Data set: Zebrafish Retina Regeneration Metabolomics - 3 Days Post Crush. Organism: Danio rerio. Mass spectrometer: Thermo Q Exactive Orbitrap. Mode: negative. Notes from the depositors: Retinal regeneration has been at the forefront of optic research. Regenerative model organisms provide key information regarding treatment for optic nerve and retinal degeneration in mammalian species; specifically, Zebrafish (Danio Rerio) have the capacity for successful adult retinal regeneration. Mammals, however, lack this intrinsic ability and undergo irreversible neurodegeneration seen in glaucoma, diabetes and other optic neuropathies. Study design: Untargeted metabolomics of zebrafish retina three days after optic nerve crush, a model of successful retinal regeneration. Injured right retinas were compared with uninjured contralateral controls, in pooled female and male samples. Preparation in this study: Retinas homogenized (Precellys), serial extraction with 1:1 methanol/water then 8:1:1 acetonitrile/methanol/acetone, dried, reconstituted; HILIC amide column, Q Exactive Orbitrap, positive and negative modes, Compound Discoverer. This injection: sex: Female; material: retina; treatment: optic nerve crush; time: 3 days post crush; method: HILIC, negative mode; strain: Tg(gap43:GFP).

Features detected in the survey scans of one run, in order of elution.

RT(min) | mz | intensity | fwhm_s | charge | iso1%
4.46 | 214.014 | 1.5e6 | 9 | 1 | 6
4.46 | 235.996 | 5.2e5 | 8 | - | -
4.46 | 196.904 | 1.5e5 | 17 | - | -
4.46 | 304.036 | 1.5e5 | 6 | - | -
4.46 | 265.133 | 1.5e5 | 5 | - | -
4.46 | 156.912 | 1.1e5 | 23 | - | -
4.48 | 101.060 | 1.9e6 | 20 | - | -
4.48 | 299.071 | 1.3e6 | 7 | 1 | 12
4.48 | 239.060 | 5.1e5 | 9 | - | -
4.48 | 192.911 | 4.4e5 | 18 | - | -
4.48 | 285.086 | 4.2e5 | 7 | - | -
4.48 | 407.173 | 3.3e5 | 6 | - | -
4.48 | 300.040 | 3.2e5 | 14 | - | -
4.48 | 303.008 | 2.7e5 | 5 | - | -
4.48 | 107.024 | 2.2e5 | 30 | - | -
4.48 | 104.024 | 2.1e5 | 28 | - | -
4.48 | 241.033 | 2.1e5 | 10 | - | -
4.48 | 116.050 | 2.0e5 | 9 | - | -
4.48 | 255.048 | 1.8e5 | 4 | - | -
4.48 | 241.057 | 1.6e5 | 8 | - | -
4.48 | 206.942 | 1.6e5 | 24 | - | -
4.48 | 277.963 | 1.5e5 | 8 | - | -
4.48 | 304.177 | 1.4e5 | 4 | - | -
4.48 | 178.041 | 1.2e5 | 6 | - | -
4.49 | 133.013 | 1.9e6 | 7 | - | -
4.49 | 195.906 | 1.2e6 | 18 | 1 | 11
4.49 | 344.220 | 8.0e5 | 5 | - | -
4.49 | 316.891 | 6.4e5 | 17 | 1 | 23
4.49 | 261.042 | 5.3e5 | 8 | 1 | 12
4.49 | 373.094 | 5.2e5 | 6 | - | -
4.49 | 236.953 | 4.4e5 | 15 | - | -
4.49 | 380.197 | 3.5e5 | 4 | - | -
4.49 | 179.038 | 3.5e5 | 23 | - | -
4.49 | 97.040 | 3.2e5 | 28 | - | -
4.49 | 196.902 | 2.5e5 | 18 | - | -
4.49 | 204.079 | 2.2e5 | 6 | - | -
4.49 | 156.998 | 2.1e5 | 22 | - | -
4.49 | 259.019 | 1.8e5 | 5 | - | -
4.49 | 293.975 | 1.4e5 | 6 | - | -
4.51 | 237.092 | 6.1e5 | 9 | - | -
4.51 | 118.926 | 5.9e5 | 36 | - | -
4.51 | 283.265 | 4.8e5 | 26 | - | -
4.51 | 149.045 | 4.0e5 | 20 | - | -
4.51 | 293.177 | 3.9e5 | 25 | - | -
4.51 | 220.065 | 2.6e5 | 5 | - | -
4.51 | 91.029 | 2.5e5 | 30 | - | -
4.51 | 252.008 | 2.0e5 | 7 | - | -
4.51 | 417.323 | 2.0e5 | 24 | - | -
4.51 | 271.107 | 2.0e5 | 4 | - | -
4.51 | 222.063 | 1.8e5 | 8 | - | -
4.51 | 122.035 | 1.5e5 | 27 | - | -
4.51 | 156.004 | 1.4e5 | 22 | - | -
4.51 | 429.155 | 1.2e5 | 6 | - | -
4.51 | 213.186 | 1.2e5 | 44 | - | -
4.51 | 294.832 | 1.2e5 | 9 | - | -
4.53 | 143.107 | 2.0e6 | 23 | 1 | 9
4.53 | 189.034 | 1.8e6 | 6 | - | -
4.53 | 114.933 | 1.1e6 | 23 | - | -
4.53 | 119.016 | 4.3e5 | 23 | - | -
4.53 | 220.179 | 3.9e5 | 28 | - | -
4.53 | 199.170 | 3.7e5 | 35 | - | -
4.53 | 350.173 | 2.8e5 | 4 | - | -
4.53 | 202.965 | 2.8e5 | 9 | - | -
4.53 | 155.046 | 2.4e5 | 6 | - | -
4.53 | 225.011 | 2.0e5 | 5 | - | -
4.53 | 224.043 | 2.0e5 | 6 | - | -
4.53 | 329.113 | 1.7e5 | 4 | - | -
4.53 | 325.108 | 1.3e5 | 5 | - | -
4.53 | 102.063 | 1.1e5 | 27 | - | -
4.55 | 235.109 | 6.8e5 | 5 | - | -
4.55 | 185.043 | 5.6e5 | 14 | - | -
4.55 | 160.998 | 3.0e5 | 7 | - | -
4.55 | 229.069 | 2.7e5 | 5 | - | -
4.55 | 180.033 | 2.6e5 | 7 | - | -
4.55 | 185.154 | 2.4e5 | 40 | - | -
4.55 | 95.024 | 1.2e5 | 47 | - | -
4.56 | 112.051 | 2.5e5 | 42 | - | -
4.56 | 121.040 | 2.3e5 | 20 | - | -
4.56 | 215.073 | 2.1e5 | 13 | - | -
4.56 | 114.019 | 1.8e5 | 31 | - | -
4.58 | 153.065 | 2.1e6 | 3 | 1 | 5
4.58 | 99.008 | 3.4e5 | 59 | - | -
4.58 | 446.169 | 1.6e5 | 4 | - | -
4.58 | 202.072 | 1.4e5 | 22 | - | -
4.58 | 396.164 | 1.4e5 | 5 | - | -
4.58 | 139.016 | 1.4e5 | 6 | - | -
4.60 | 73.028 | 2.0e6 | 15 | 1 | 5
4.60 | 173.009 | 1.9e6 | 9 | 1 | 6
4.60 | 145.013 | 1.3e6 | 16 | - | -
4.60 | 225.019 | 1.1e6 | 5 | - | -
4.60 | 227.017 | 1.1e6 | 5 | - | -
4.60 | 131.991 | 1.1e6 | 5 | - | -
4.60 | 253.093 | 1.1e6 | 4 | - | -
4.60 | 295.068 | 8.1e5 | 6 | 1 | 14
4.60 | 84.008 | 8.0e5 | 22 | - | -
4.60 | 206.068 | 7.5e5 | 5 | - | -
4.60 | 247.112 | 7.5e5 | 4 | - | -
4.60 | 272.884 | 7.1e5 | 6 | - | -
4.60 | 286.913 | 7.0e5 | 7 | - | -
4.60 | 320.145 | 6.4e5 | 5 | - | -
4.60 | 302.100 | 6.0e5 | 7 | - | -
4.60 | 142.998 | 5.2e5 | 7 | - | -
4.60 | 306.979 | 5.0e5 | 4 | - | -
4.60 | 232.925 | 4.6e5 | 7 | - | -
4.60 | 211.953 | 4.6e5 | 5 | - | -
4.60 | 296.122 | 4.5e5 | 9 | - | -
4.60 | 362.176 | 4.4e5 | 6 | - | -
4.60 | 272.000 | 4.3e5 | 6 | - | -
4.60 | 101.023 | 4.2e5 | 15 | - | -
4.60 | 111.008 | 4.2e5 | 15 | - | -
4.60 | 241.075 | 3.7e5 | 7 | - | -
4.60 | 185.009 | 3.6e5 | 27 | - | -
4.60 | 109.040 | 3.5e5 | 27 | - | -
4.60 | 374.182 | 3.3e5 | 4 | - | -
4.60 | 308.976 | 3.3e5 | 4 | - | -
4.60 | 346.126 | 3.2e5 | 6 | - | -
4.60 | 229.014 | 3.2e5 | 4 | - | -
4.60 | 233.030 | 2.9e5 | 7 | - | -
4.60 | 288.910 | 2.9e5 | 6 | - | -
4.60 | 157.013 | 2.8e5 | 4 | - | -
4.60 | 112.987 | 2.7e5 | 8 | - | -
4.60 | 309.083 | 2.6e5 | 5 | - | -
4.60 | 205.035 | 2.5e5 | 8 | - | -
4.60 | 151.025 | 2.5e5 | 15 | - | -
4.60 | 257.975 | 2.5e5 | 6 | - | -
4.60 | 186.103 | 2.5e5 | 26 | - | -
4.60 | 286.000 | 2.4e5 | 15 | - | -
4.60 | 274.140 | 2.3e5 | 5 | - | -
4.60 | 127.003 | 2.3e5 | 17 | - | -
4.60 | 131.034 | 2.2e5 | 23 | - | -
4.60 | 94.017 | 2.2e5 | 4 | - | -
4.60 | 133.988 | 2.1e5 | 4 | - | -
4.60 | 399.073 | 2.1e5 | 6 | - | -
4.60 | 245.984 | 2.1e5 | 7 | - | -
4.60 | 131.009 | 2.0e5 | 5 | - | -
4.60 | 70.945 | 1.9e5 | 5 | - | -
4.60 | 270.018 | 1.9e5 | 9 | - | -
4.60 | 217.035 | 1.8e5 | 6 | - | -
4.60 | 128.034 | 1.8e5 | 13 | - | -
4.60 | 159.029 | 1.8e5 | 12 | - | -
4.60 | 251.078 | 1.7e5 | 4 | - | -
4.60 | 257.172 | 1.7e5 | 5 | - | -
4.60 | 256.237 | 1.7e5 | 27 | - | -
4.60 | 226.027 | 1.5e5 | 4 | - | -
4.60 | 165.068 | 1.5e5 | 4 | - | -
4.60 | 213.950 | 1.4e5 | 4 | - | -
4.60 | 350.861 | 1.4e5 | 4 | - | -
4.60 | 405.105 | 1.3e5 | 6 | - | -
4.60 | 273.884 | 1.3e5 | 6 | - | -
4.60 | 373.078 | 1.2e5 | 4 | - | -
4.60 | 376.135 | 1.2e5 | 4 | - | -
4.60 | 284.268 | 1.1e5 | 25 | - | -
4.60 | 213.015 | 1.1e5 | 10 | - | -
4.62 | 413.178 | 1.7e6 | 5 | 1 | 13
4.62 | 344.058 | 1.6e6 | 5 | 1 | 10
4.62 | 341.192 | 1.3e6 | 4 | - | -
4.62 | 363.174 | 1.1e6 | 6 | - | -
4.62 | 252.095 | 1.0e6 | 10 | - | -
4.62 | 228.051 | 9.2e5 | 7 | - | -
4.62 | 171.088 | 8.2e5 | 6 | - | -
4.62 | 115.075 | 7.5e5 | 32 | 1 | 7
4.62 | 260.060 | 6.6e5 | 6 | - | -
4.62 | 199.028 | 6.5e5 | 8 | - | -
4.62 | 308.127 | 6.1e5 | 5 | - | -
4.62 | 147.044 | 5.9e5 | 6 | - | -
4.62 | 362.120 | 5.1e5 | 4 | - | -
4.62 | 230.048 | 3.8e5 | 6 | - | -
4.62 | 168.085 | 3.5e5 | 6 | - | -
4.62 | 277.057 | 3.4e5 | 6 | - | -
4.62 | 357.154 | 3.3e5 | 6 | - | -
4.62 | 335.172 | 3.3e5 | 4 | - | -
4.62 | 338.038 | 3.1e5 | 5 | - | -
4.62 | 407.158 | 3.1e5 | 5 | - | -
4.62 | 208.065 | 2.8e5 | 5 | - | -
4.62 | 267.080 | 2.2e5 | 5 | - | -
4.62 | 85.028 | 2.1e5 | 21 | - | -
4.62 | 135.011 | 1.9e5 | 8 | - | -
4.62 | 222.030 | 1.9e5 | 5 | - | -
4.62 | 152.061 | 1.8e5 | 6 | - | -
4.62 | 340.188 | 1.6e5 | 4 | - | -
4.62 | 147.029 | 1.5e5 | 18 | - | -
4.62 | 412.175 | 1.4e5 | 4 | - | -
4.62 | 223.046 | 1.4e5 | 6 | - | -
4.62 | 72.008 | 1.3e5 | 5 | - | -
4.63 | 278.055 | 1.3e6 | 8 | 1 | 12
4.63 | 243.063 | 7.0e5 | 5 | - | -
4.63 | 288.995 | 4.3e5 | 21 | 1 | 26
4.63 | 221.030 | 4.3e5 | 9 | - | -
4.63 | 276.037 | 3.2e5 | 25 | - | -
4.63 | 209.934 | 2.5e5 | 12 | - | -
4.63 | 246.075 | 1.8e5 | 9 | - | -
4.63 | 362.171 | 1.4e5 | 4 | - | -
4.63 | 87.044 | 1.3e5 | 30 | - | -
4.65 | 208.934 | 2.2e6 | 12 | - | -
4.65 | 210.931 | 8.9e5 | 12 | - | -
4.65 | 223.996 | 1.7e5 | 4 | - | -
4.65 | 204.011 | 1.6e5 | 4 | - | -
4.65 | 158.126 | 1.2e5 | 31 | - | -
4.67 | 163.840 | 1.4e6 | 5 | - | -
4.67 | 165.837 | 1.4e6 | 5 | - | -
4.67 | 167.834 | 4.5e5 | 6 | - | -
4.67 | 202.014 | 4.4e5 | 5 | - | -
4.67 | 103.041 | 3.8e5 | 15 | - | -
4.67 | 172.831 | 1.2e5 | 7 | - | -
4.67 | 263.950 | 1.1e5 | 5 | - | -
4.69 | 136.891 | 1.5e6 | 4 | - | -
4.69 | 298.963 | 9.0e5 | 6 | - | -
4.69 | 123.901 | 8.4e5 | 21 | - | -
4.69 | 170.833 | 6.1e5 | 4 | - | -
4.69 | 300.960 | 5.7e5 | 6 | - | -
4.69 | 168.836 | 4.0e5 | 4 | - | -
4.69 | 125.899 | 3.3e5 | 23 | - | -
4.69 | 172.830 | 3.1e5 | 5 | - | -
4.69 | 127.000 | 2.7e5 | 9 | - | -
4.69 | 328.082 | 2.1e5 | 5 | - | -
4.69 | 316.891 | 2.1e5 | 6 | - | -
4.69 | 434.086 | 1.8e5 | 8 | 1 | 41
4.69 | 137.891 | 1.7e5 | 6 | - | -
4.69 | 292.943 | 1.4e5 | 5 | - | -
4.69 | 433.088 | 1.3e5 | 6 | - | -
4.69 | 127.896 | 1.2e5 | 22 | - | -
4.69 | 185.962 | 1.1e5 | 16 | - | -
4.69 | 189.040 | 1.1e5 | 6 | - | -
4.69 | 221.093 | 1.1e5 | 8 | - | -
4.70 | 346.054 | 4.0e5 | 13 | - | -
4.70 | 125.898 | 2.3e5 | 22 | - | -
4.70 | 347.052 | 2.2e5 | 15 | - | -
4.70 | 163.002 | 2.1e5 | 6 | - | -
4.70 | 226.012 | 1.8e5 | 19 | - | -
4.70 | 348.050 | 1.5e5 | 12 | - | -
4.70 | 457.133 | 1.2e5 | 5 | - | -
4.70 | 128.029 | 1.2e5 | 4 | - | -
4.72 | 238.913 | 2.0e5 | 12 | - | -
4.72 | 218.981 | 1.8e5 | 12 | - | -
4.72 | 475.166 | 1.4e5 | 5 | - | -
4.72 | 340.044 | 1.3e5 | 6 | - | -
4.72 | 410.119 | 1.1e5 | 4 | - | -
4.72 | 219.979 | 1.1e5 | 20 | - | -
4.74 | 220.065 | 7.5e5 | 5 | - | -
4.74 | 453.185 | 5.9e5 | 6 | 1 | 13
4.74 | 136.107 | 5.5e5 | 32 | - | -
4.74 | 238.969 | 1.3e5 | 19 | - | -
4.74 | 185.118 | 1.2e5 | 80 | - | -
4.74 | 163.006 | 1.1e5 | 14 | - | -
4.76 | 159.939 | 2.2e6 | 12 | 1 | 6
4.76 | 235.974 | 2.1e6 | 17 | 1 | 6
4.76 | 236.971 | 9.4e5 | 19 | - | -
4.76 | 400.021 | 7.9e5 | 6 | 1 | 7
4.76 | 625.199 | 7.2e5 | 5 | 1 | 26
4.76 | 156.944 | 6.5e5 | 13 | - | -
4.76 | 345.081 | 6.4e5 | 6 | 1 | 9
4.76 | 848.270 | 5.7e5 | 5 | 1 | 32
4.76 | 683.114 | 5.4e5 | 5 | 1 | 30
4.76 | 736.278 | 4.8e5 | 4 | 1 | 25
4.76 | 386.133 | 4.5e5 | 7 | 1 | 13
4.76 | 283.082 | 4.1e5 | 6 | - | -
4.76 | 669.225 | 3.9e5 | 5 | 1 | 23
4.76 | 364.088 | 3.8e5 | 6 | - | -
4.76 | 114.948 | 2.4e5 | 12 | - | -
4.76 | 587.159 | 2.4e5 | 4 | 1 | 20
4.76 | 233.078 | 2.3e5 | 8 | - | -
4.76 | 628.173 | 2.1e5 | 6 | 1 | 32
4.76 | 367.101 | 1.9e5 | 6 | - | -
4.76 | 351.015 | 1.5e5 | 6 | - | -
4.77 | 269.055 | 3.8e5 | 8 | - | -
4.77 | 458.048 | 1.9e5 | 6 | - | -
4.77 | 271.052 | 1.4e5 | 6 | - | -
4.77 | 398.026 | 1.2e5 | 6 | - | -
4.79 | 318.062 | 1.8e6 | 7 | 1 | 9
4.79 | 399.024 | 1.3e5 | 6 | - | -
4.79 | 440.075 | 1.1e5 | 7 | - | -
4.81 | 136.891 | 1.1e6 | 8 | - | -
4.81 | 235.954 | 2.2e5 | 8 | - | -
4.81 | 215.140 | 1.9e5 | 5 | - | -
4.83 | 203.020 | 1.1e6 | 19 | - | -
4.83 | 251.104 | 2.3e5 | 4 | - | -
4.83 | 235.979 | 1.5e5 | 19 | - | -
4.84 | 155.009 | 7.1e5 | 5 | - | -
4.84 | 277.006 | 6.6e5 | 9 | - | -
4.84 | 111.019 | 6.3e5 | 8 | - | -
4.84 | 445.206 | 4.7e5 | 4 | - | -
4.84 | 147.066 | 3.4e5 | 25 | - | -
4.84 | 182.012 | 1.8e5 | 4 | - | -
4.84 | 130.085 | 1.7e5 | 8 | - | -
4.84 | 421.162 | 1.6e5 | 4 | - | -
4.86 | 145.050 | 9.0e5 | 38 | - | -
4.86 | 223.039 | 5.6e5 | 5 | - | -
4.86 | 235.109 | 4.6e5 | 4 | - | -
4.86 | 333.213 | 2.6e5 | 5 | - | -
4.86 | 277.057 | 2.1e5 | 6 | - | -
4.86 | 161.045 | 1.8e5 | 16 | - | -
4.86 | 337.235 | 1.8e5 | 5 | - | -
4.86 | 266.162 | 1.6e5 | 5 | - | -
4.86 | 404.287 | 1.2e5 | 5 | - | -
4.86 | 309.083 | 1.2e5 | 6 | - | -
4.88 | 293.209 | 1.2e6 | 6 | 1 | 14
4.88 | 226.075 | 7.6e5 | 7 | 1 | 9
4.88 | 151.060 | 6.1e5 | 5 | - | -
4.88 | 165.022 | 5.6e5 | 8 | - | -
4.88 | 306.050 | 3.1e5 | 9 | - | -
4.88 | 255.109 | 2.1e5 | 5 | - | -
4.88 | 185.043 | 2.0e5 | 7 | - | -
4.88 | 187.038 | 1.9e5 | 6 | - | -
4.88 | 196.047 | 1.9e5 | 5 | - | -
4.88 | 364.283 | 1.8e5 | 5 | - | -
4.88 | 269.164 | 1.6e5 | 9 | - | -
4.88 | 131.084 | 1.2e5 | 8 | - | -
4.88 | 308.045 | 1.1e5 | 8 | - | -
4.88 | 282.156 | 1.1e5 | 4 | - | -
4.90 | 212.090 | 9.8e5 | 7 | 1 | 10
4.90 | 304.053 | 7.2e5 | 7 | - | -
4.90 | 150.001 | 2.0e5 | 82 | - | -
4.90 | 283.165 | 1.4e5 | 6 | - | -
4.90 | 196.994 | 1.2e5 | 10 | - | -
4.91 | 217.003 | 1.9e6 | 21 | 1 | 7
4.91 | 232.925 | 5.8e5 | 6 | - | -
4.91 | 232.979 | 4.8e5 | 8 | - | -
4.91 | 156.990 | 4.7e5 | 9 | - | -
4.91 | 143.071 | 3.7e5 | 50 | - | -
4.91 | 175.024 | 3.6e5 | 20 | - | -
4.91 | 288.077 | 3.5e5 | 8 | 1 | 10
4.91 | 290.946 | 3.0e5 | 5 | - | -
4.91 | 173.957 | 2.9e5 | 9 | 1 | 12
4.91 | 272.884 | 2.9e5 | 4 | - | -
4.91 | 257.975 | 2.8e5 | 10 | - | -
4.91 | 154.947 | 2.5e5 | 10 | - | -
4.91 | 307.048 | 2.3e5 | 9 | - | -
4.91 | 147.946 | 2.2e5 | 14 | - | -
4.91 | 174.954 | 2.0e5 | 22 | - | -
4.91 | 208.986 | 1.9e5 | 12 | - | -
4.91 | 258.026 | 1.7e5 | 9 | - | -
4.91 | 228.064 | 1.5e5 | 7 | - | -
4.91 | 187.024 | 1.4e5 | 12 | - | -
4.91 | 377.124 | 1.3e5 | 8 | - | -
4.91 | 378.122 | 1.2e5 | 7 | - | -
4.91 | 149.944 | 1.1e5 | 14 | - | -
4.91 | 236.005 | 1.1e5 | 5 | - | -
4.93 | 121.029 | 2.2e6 | 59 | 1 | 9
4.93 | 191.019 | 1.3e6 | 9 | - | -
4.93 | 283.079 | 1.2e6 | 4 | 1 | 8
4.93 | 182.049 | 1.2e6 | 5 | - | -
4.93 | 129.018 | 1.2e6 | 15 | - | -
4.93 | 165.019 | 7.8e5 | 6 | 1 | 8
4.93 | 129.055 | 7.0e5 | 51 | - | -
4.93 | 254.016 | 6.5e5 | 5 | - | -
4.93 | 210.063 | 5.3e5 | 5 | - | -
4.93 | 305.100 | 5.3e5 | 8 | 1 | 10
4.93 | 251.104 | 3.3e5 | 5 | - | -
4.93 | 235.954 | 3.2e5 | 5 | - | -
4.93 | 105.018 | 2.5e5 | 19 | - | -
4.93 | 286.913 | 2.1e5 | 4 | - | -
4.93 | 130.089 | 1.6e5 | 9 | - | -
4.93 | 209.934 | 1.2e5 | 4 | - | -
4.93 | 240.871 | 1.1e5 | 16 | - | -
4.95 | 134.894 | 1.3e6 | 4 | - | -
4.95 | 151.025 | 1.7e5 | 4 | - | -
4.95 | 192.958 | 1.1e5 | 4 | - | -
4.97 | 324.131 | 5.5e5 | 9 | - | -
4.97 | 351.178 | 5.0e5 | 9 | - | -
4.97 | 198.090 | 4.4e5 | 4 | - | -
4.97 | 174.045 | 2.2e5 | 5 | - | -
4.97 | 200.087 | 1.2e5 | 4 | - | -
4.98 | 220.083 | 2.0e6 | 5 | 1 | 9
4.98 | 232.095 | 2.0e6 | 5 | - | -
4.98 | 218.110 | 1.5e6 | 4 | - | -
4.98 | 376.323 | 1.1e6 | 3 | - | -
4.98 | 101.023 | 1.1e6 | 23 | - | -
4.98 | 285.213 | 1.0e6 | 3 | - | -
4.98 | 144.923 | 8.3e5 | 4 | - | -
4.98 | 280.104 | 7.0e5 | 5 | 1 | 15
4.98 | 75.008 | 6.1e5 | 22 | - | -
4.98 | 274.143 | 4.5e5 | 4 | - | -
4.98 | 295.205 | 3.9e5 | 3 | - | -
4.98 | 294.097 | 3.7e5 | 4 | - | -
4.98 | 266.089 | 3.7e5 | 4 | - | -
4.98 | 116.920 | 3.2e5 | 4 | - | -
4.98 | 275.184 | 2.8e5 | 4 | - | -
4.98 | 302.203 | 2.3e5 | 4 | - | -
4.98 | 132.923 | 2.1e5 | 4 | - | -
4.98 | 312.070 | 2.0e5 | 12 | - | -
4.98 | 100.039 | 1.9e5 | 6 | - | -
4.98 | 279.193 | 1.9e5 | 4 | - | -
4.98 | 160.061 | 1.8e5 | 5 | - | -
4.98 | 328.135 | 1.7e5 | 4 | - | -
4.98 | 234.085 | 1.6e5 | 5 | - | -
4.98 | 313.068 | 1.5e5 | 6 | - | -
4.98 | 304.098 | 1.4e5 | 5 | - | -
4.98 | 113.925 | 1.3e5 | 4 | - | -
4.98 | 202.072 | 1.2e5 | 5 | - | -
5.00 | 91.003 | 1.4e6 | 5 | - | -
5.00 | 105.018 | 1.3e6 | 6 | - | -
5.00 | 194.103 | 6.6e5 | 4 | - | -
5.00 | 204.095 | 4.0e5 | 4 | - | -
5.00 | 202.987 | 3.2e5 | 6 | - | -
5.00 | 390.162 | 2.5e5 | 12 | - | -
5.00 | 140.985 | 2.3e5 | 5 | - | -
5.00 | 389.164 | 2.2e5 | 4 | - | -
5.00 | 190.035 | 2.0e5 | 6 | - | -
5.00 | 365.089 | 2.0e5 | 6 | - | -
5.00 | 273.979 | 1.3e5 | 7 | - | -
